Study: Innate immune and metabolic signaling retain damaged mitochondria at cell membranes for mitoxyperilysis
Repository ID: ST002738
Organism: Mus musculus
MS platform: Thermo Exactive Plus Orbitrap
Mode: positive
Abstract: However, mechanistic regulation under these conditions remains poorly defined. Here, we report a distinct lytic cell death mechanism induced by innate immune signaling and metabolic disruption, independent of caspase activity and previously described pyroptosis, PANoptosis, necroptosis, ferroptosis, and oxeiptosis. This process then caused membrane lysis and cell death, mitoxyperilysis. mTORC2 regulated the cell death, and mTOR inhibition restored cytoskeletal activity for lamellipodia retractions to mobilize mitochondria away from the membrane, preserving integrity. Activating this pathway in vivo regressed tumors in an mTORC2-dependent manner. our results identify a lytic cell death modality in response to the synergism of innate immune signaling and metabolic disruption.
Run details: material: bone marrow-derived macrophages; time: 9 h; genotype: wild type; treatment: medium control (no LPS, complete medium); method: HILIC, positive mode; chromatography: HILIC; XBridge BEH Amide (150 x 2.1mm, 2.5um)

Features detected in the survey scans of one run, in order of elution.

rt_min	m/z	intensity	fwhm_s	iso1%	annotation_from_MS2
15.65	891.0011	3.6e6	9	-
15.65	309.0461	3.5e6	9	-
15.72	205.0681	3.5e7	9	6
15.76	226.1046	3.4e7	9	9
15.76	308.1073	1.1e7	9	11
15.76	167.0314	8.0e6	9	5
15.76	204.1229	6.7e6	9	-
15.79	160.0344	1.7e7	11	5
15.79	324.0398	1.2e7	11	10
15.79	844.0196	1.1e7	29	-
15.79	570.0487	4.8e6	11	16
15.79	488.0462	4.1e6	9	13
15.87	802.5174	4.5e6	27	11
15.87	843.5179	4.2e6	27	10
15.91	268.9978	5.2e8	58	7
15.91	515.0072	1.8e8	56	13
15.91	433.0038	1.8e8	56	11
15.91	186.9952	1.7e8	58	4
15.91	351.0006	1.1e8	56	9
15.91	597.0098	1.0e8	32	16
15.91	679.0112	7.9e7	32	17
15.91	761.0136	5.8e7	29	19
15.91	843.0162	5.0e7	29	-
15.91	802.0157	9.6e6	29	16
15.91	884.0182	7.0e6	29	56
15.91	243.0947	3.7e6	11	-
15.95	720.0131	5.2e6	29	17
16.02	203.0525	8.6e7	23	7
16.02	225.0343	1.8e7	11	6
16.02	389.0398	9.6e6	11	10
16.02	635.0482	8.8e6	11	19
16.02	165.0134	4.4e6	9	5
16.02	553.0468	4.4e6	11	13
16.02	135.0028	4.1e6	14	-
16.17	284.0719	1.5e7	9	21
16.17	768.0495	3.7e6	18	48
16.21	529.0788	6.3e7	15	14
16.21	734.0846	4.1e6	15	-
16.24	261.0873	1.8e9	11	8	C8H18N2O4S [M+Na]+
16.24	283.0691	5.4e8	11	8
16.24	365.0720	1.5e8	11	11
16.24	499.1862	1.0e8	7	15
16.24	543.1503	8.9e7	9	15
16.24	239.1056	8.1e7	11	9	4-(2-Hydroxyethyl)-1-piperazineethanesulfonic acid, C8H18N2O4S [M+H]+
16.24	625.1517	6.8e7	11	19
16.24	521.1682	6.1e7	9	16
16.24	707.1543	6.0e7	11	21
16.24	789.1569	3.9e7	11	23
16.24	803.2285	3.4e7	7	27
16.24	871.1596	2.1e7	11	29
16.24	885.2312	2.1e7	9	30
16.24	781.2464	1.7e7	7	27
16.24	262.0849	9.9e6	11	-
16.24	262.0874	9.1e6	9	29
16.24	666.1537	8.3e6	9	46
16.24	748.1549	7.1e6	9	48
16.24	423.2127	7.0e6	11	16
16.24	302.1137	6.1e6	11	11
16.24	878.1956	5.8e6	9	32
16.24	755.1907	5.8e6	9	49
16.24	741.1204	5.3e6	11	-
16.24	618.1160	5.2e6	9	48
16.24	837.1933	5.1e6	9	72
16.24	830.1590	5.0e6	11	57
16.24	659.1178	4.5e6	11	49
16.24	700.1185	4.2e6	11	70
16.24	673.1896	3.7e6	7	-
16.24	707.6558	3.6e6	9	26
16.24	577.1152	3.5e6	11	41
16.28	447.0753	1.0e8	13	12
16.28	796.1927	5.8e6	7	58
16.28	714.1902	5.2e6	7	51
16.28	543.6519	4.9e6	7	-
16.28	823.1229	3.8e6	11	53
16.28	782.1211	3.8e6	13	58
16.28	625.6534	3.7e6	9	25
16.32	611.0802	6.7e7	15	18
16.32	693.0827	5.7e7	15	20
16.32	775.0852	3.0e7	15	20
16.32	857.0879	1.6e7	9	26
16.32	816.0872	4.6e6	9	-
16.43	517.0118	5.8e6	90	-
16.43	761.5153	3.5e6	41	-
16.47	433.0037	1.9e8	177	12
16.47	597.0098	1.1e8	81	15
16.47	720.0130	6.7e6	43	-
16.47	802.5173	5.2e6	41	-
16.47	843.5178	4.8e6	41	16
16.47	884.5198	4.4e6	41	13
16.51	515.0072	2.0e8	92	-
16.51	679.0111	8.8e7	81	17
16.51	761.0135	6.6e7	81	20
16.51	843.0161	5.5e7	79	21
16.51	802.0155	1.1e7	41	17
16.54	244.9535	5.9e6	83	-
16.58	884.0182	8.9e6	41	24
16.66	516.0106	2.7e7	90	-
16.77	317.9962	9.9e6	11	5
16.77	153.9908	6.4e6	11	-
16.77	564.0050	5.6e6	11	16
16.77	482.0025	5.2e6	11	9
16.96	298.0242	4.0e7	11	8
16.96	134.0187	2.8e7	16	3
16.96	544.0339	1.7e7	11	18
16.96	462.0303	1.4e7	11	14
16.96	626.0353	1.0e7	11	17
16.96	708.0378	7.5e6	11	19
16.96	380.0270	6.9e6	11	10
16.96	790.0406	5.6e6	11	24
16.96	872.0430	4.1e6	11	25
17.00	369.0723	5.2e6	9	-
17.00	615.0805	3.4e6	11	15
17.07	176.0405	1.8e8	11	4
17.07	154.0586	1.6e8	11	4
17.07	136.0481	1.5e8	11	5
17.07	340.0458	8.3e7	11	9
17.07	586.0549	5.1e7	11	14
17.07	504.0524	4.6e7	11	13
17.07	258.0431	3.7e7	11	7
17.07	422.0490	3.5e7	11	10
17.07	132.0767	3.4e7	11	4
17.07	668.0576	2.4e7	11	18
17.07	750.0587	2.0e7	11	17
17.07	411.0942	1.8e7	11	11
17.07	329.0911	1.6e7	11	9
17.07	832.0629	1.3e7	11	21
17.07	575.1002	1.3e7	9	14
17.07	657.1028	1.2e7	9	15
17.07	307.1093	8.9e6	11	-
17.07	493.0976	8.4e6	9	12
17.07	739.1055	5.4e6	9	19
17.07	482.1428	5.1e6	9	-
17.07	646.1479	4.5e6	9	-
17.07	837.5386	4.4e6	13	18
17.07	821.1080	3.9e6	9	25
17.07	285.1275	3.8e6	9	-
17.07	728.1503	3.6e6	9	19
17.07	158.0299	3.5e6	11	-
17.07	796.5382	3.5e6	13	57
17.07	878.5408	3.4e6	13	21
17.14	162.1124	5.6e6	11	9
17.18	184.0944	4.4e7	9	8
17.18	266.0970	6.6e6	9	-
17.18	125.0209	3.7e6	9	-
17.22	163.1327	6.2e6	76	-
17.29	574.0437	1.0e7	18	15	C17H13FN7O15+
17.29	738.0488	4.2e6	16	19
17.33	164.0293	2.7e7	20	4
17.33	328.0347	2.6e7	20	9
17.33	492.0411	7.9e6	18	12
17.33	410.0377	5.7e6	18	11
17.33	656.0463	5.2e6	20	16
17.37	392.0333	3.7e6	14	16
17.37	496.0188	3.3e6	11	14
17.40	406.1311	6.2e7	11	15	Gal.beta.1-4GlcNAc, C14H25NO11 [M+Na]+
17.40	298.0242	2.1e7	11	6
17.40	626.0354	4.9e6	11	17
17.40	708.0380	4.1e6	11	-
17.44	134.0188	1.3e7	11	4
17.44	544.0339	1.0e7	11	13
17.44	462.0304	9.2e6	11	12
17.44	380.0271	4.7e6	11	11
17.44	216.0216	3.4e6	11	-
17.48	284.0087	3.3e7	14	7
17.48	120.0031	1.4e7	14	2
17.48	530.0182	1.4e7	11	12
17.48	448.0147	1.1e7	14	11
17.48	612.0197	7.8e6	14	13
17.48	694.0223	6.6e6	14	17
17.48	776.0248	5.2e6	14	23
17.48	858.0276	3.4e6	16	19
17.52	366.0115	4.7e6	14	11
17.67	374.0360	2.1e7	9	11
17.67	352.0540	1.9e7	9	11
17.67	456.0392	1.2e7	9	9
17.67	330.0722	8.6e6	9	9
17.67	538.0427	8.5e6	9	15
17.67	620.0442	8.4e6	9	16
17.67	642.0263	6.6e6	9	14
17.67	702.0467	3.7e6	9	-
17.70	214.0060	5.4e7	9	6
17.70	192.0241	4.5e7	9	5
17.70	296.0085	4.5e7	9	8
17.70	542.0183	2.7e7	9	13
17.70	460.0147	2.3e7	9	14
17.70	378.0114	2.1e7	9	9
17.70	624.0197	1.6e7	9	14
17.70	706.0222	1.2e7	9	20
17.70	788.0248	9.0e6	11	23
17.70	870.0274	6.5e6	9	20
17.74	280.0913	1.4e8	11	8	C8H20NO6P [M+Na]+
17.74	362.0942	4.0e7	11	10
17.74	526.1009	7.6e6	11	16
17.74	302.0732	5.4e6	11	8
17.74	608.1034	4.2e6	11	16
17.78	104.1069	2.8e8	11	5
17.78	537.1945	9.3e6	9	-
17.78	444.0974	7.3e6	11	15
17.78	448.1424	6.3e6	11	13
17.78	258.1096	4.9e6	9	-
